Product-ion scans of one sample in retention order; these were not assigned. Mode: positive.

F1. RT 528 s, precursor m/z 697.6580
1) 91.029, 0.105
2) 99.974, 0.088
3) 144.107, 0.074
4) 226.953, 0.107
5) 333.952, 0.095
6) 359.751, 0.076
7) 360.264, 0.072
8) 360.323, 1.000
9) 361.322, 0.202
10) 362.156, 0.084
11) 362.337, 0.080
12) 363.980, 0.080
13) 365.128, 0.067
14) 393.107, 0.074
15) 397.269, 0.072
16) 405.031, 0.122
17) 416.808, 0.072
18) 541.888, 0.072
19) 563.094, 0.076
20) 694.831, 0.097
21) 695.582, 0.084
22) 697.657, 0.091

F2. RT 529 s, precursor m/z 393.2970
1) 149.027, 0.101
2) 167.035, 0.070
3) 227.960, 0.106
4) 316.272, 0.124
5) 353.189, 0.085
6) 362.190, 0.097
7) 389.736, 0.076
8) 391.790, 0.081
9) 393.295, 1.000

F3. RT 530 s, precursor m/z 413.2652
1) 148.060, 0.300
2) 181.992, 0.198
3) 184.884, 0.137
4) 208.946, 0.157
5) 309.875, 0.208
6) 335.973, 0.198
7) 347.185, 0.249
8) 351.978, 0.228
9) 371.160, 0.167
10) 373.211, 0.152
11) 394.848, 0.203
12) 396.297, 0.157
13) 411.312, 0.254
14) 413.261, 1.000

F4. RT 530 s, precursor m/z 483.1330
1) 124.113, 0.160
2) 132.988, 0.187
3) 146.041, 0.118
4) 204.914, 0.122
5) 277.932, 0.088
6) 290.043, 0.107
7) 327.234, 0.137
8) 362.931, 0.088
9) 370.195, 0.118
10) 381.220, 0.038
11) 413.264, 0.160
12) 436.972, 0.176
13) 459.353, 0.141
14) 477.574, 0.088
15) 481.331, 0.115
16) 483.127, 1.000

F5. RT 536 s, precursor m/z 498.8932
1) 90.979, 0.281
2) 108.146, 0.230
3) 133.082, 0.174
4) 226.951, 1.000
5) 227.264, 0.119
6) 227.954, 0.123
7) 228.956, 0.200
8) 257.313, 0.166
9) 276.158, 0.153
10) 292.238, 0.174
11) 297.000, 0.213
12) 317.051, 0.149
13) 318.858, 0.208
14) 362.923, 0.421
15) 365.131, 0.119
16) 402.839, 0.132
17) 430.924, 0.149
18) 431.904, 0.119
19) 434.248, 0.174
20) 454.831, 0.166
21) 474.258, 0.247
22) 497.389, 0.179

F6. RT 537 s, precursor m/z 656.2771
1) 110.029, 0.136
2) 226.942, 0.160
3) 244.990, 0.168
4) 281.057, 0.160
5) 294.946, 0.188
6) 296.990, 0.176
7) 315.150, 0.156
8) 327.116, 0.160
9) 337.109, 0.144
10) 362.921, 0.160
11) 452.215, 0.140
12) 480.276, 0.136
13) 488.885, 0.164
14) 510.183, 0.140
15) 521.325, 0.156
16) 592.796, 0.124
17) 603.754, 0.132
18) 645.777, 0.152
19) 653.442, 0.176
20) 654.281, 0.144
21) 654.341, 0.244
22) 656.275, 1.000

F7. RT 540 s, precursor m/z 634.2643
1) 158.932, 0.217
2) 158.964, 0.533
3) 226.951, 0.622
4) 272.847, 0.278
5) 295.100, 0.283
6) 362.929, 0.361
7) 384.794, 0.217
8) 426.289, 0.289
9) 430.912, 0.867
10) 431.884, 0.244
11) 431.928, 0.244
12) 498.898, 0.906
13) 500.939, 0.228
14) 566.458, 0.217
15) 566.895, 0.783
16) 604.818, 0.306
17) 631.446, 0.467
18) 631.769, 0.244
19) 631.949, 0.328
20) 632.134, 0.228
21) 632.332, 0.306
22) 634.272, 1.000

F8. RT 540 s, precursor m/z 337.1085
1) 105.070, 0.916
2) 135.120, 0.833
3) 199.096, 0.791
4) 205.086, 0.750
5) 209.211, 1.000
6) 222.230, 0.854
7) 254.858, 0.542
8) 260.963, 0.583
9) 282.274, 0.604
10) 303.295, 0.708
11) 303.319, 0.895
12) 317.207, 0.479

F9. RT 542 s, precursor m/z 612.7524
1) 158.968, 0.397
2) 275.117, 0.364
3) 320.862, 0.380
4) 334.178, 0.223
5) 386.843, 0.264
6) 404.900, 0.298
7) 430.925, 0.339
8) 437.195, 0.231
9) 472.904, 0.240
10) 474.940, 0.231
11) 477.016, 0.256
12) 480.278, 0.380
13) 497.391, 0.215
14) 549.258, 0.264
15) 564.272, 0.389
16) 574.865, 0.339
17) 578.138, 0.421
18) 582.261, 0.405
19) 609.625, 0.471
20) 610.077, 0.455
21) 610.234, 0.223
22) 612.745, 1.000

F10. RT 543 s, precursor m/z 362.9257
1) 90.975, 0.130
2) 158.961, 1.000
3) 160.976, 0.054
4) 226.951, 0.991
5) 227.056, 0.067
6) 227.950, 0.435
7) 228.953, 0.404
8) 297.076, 0.108
9) 320.145, 0.112
10) 357.327, 0.049
11) 359.796, 0.170
12) 360.325, 0.175
13) 360.445, 0.081
14) 361.186, 0.121
15) 361.323, 0.072

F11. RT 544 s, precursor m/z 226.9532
1) 90.975, 0.200
2) 91.935, 0.257
3) 135.041, 0.250
4) 143.129, 0.293
5) 143.956, 0.236
6) 147.090, 0.393
7) 153.078, 0.336
8) 158.963, 1.000
9) 159.010, 0.043
10) 160.870, 0.179
11) 160.964, 0.286
12) 184.106, 0.336
13) 184.987, 0.214
14) 213.017, 0.243
15) 225.102, 0.071
16) 225.149, 0.457

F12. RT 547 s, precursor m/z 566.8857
1) 98.918, 0.149
2) 116.114, 0.164
3) 158.967, 0.120
4) 158.992, 0.178
5) 170.045, 0.171
6) 183.928, 0.153
7) 226.952, 1.000
8) 227.955, 0.156
9) 235.067, 0.160
10) 250.107, 0.142
11) 292.908, 0.142
12) 294.941, 0.345
13) 362.928, 0.585
14) 363.934, 0.146
15) 364.926, 0.124
16) 418.312, 0.120
17) 426.091, 0.160
18) 430.486, 0.135
19) 430.906, 0.360
20) 530.256, 0.175
21) 564.378, 0.127
22) 565.341, 0.120

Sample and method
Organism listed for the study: Homo sapiens
MS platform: maXis
Study: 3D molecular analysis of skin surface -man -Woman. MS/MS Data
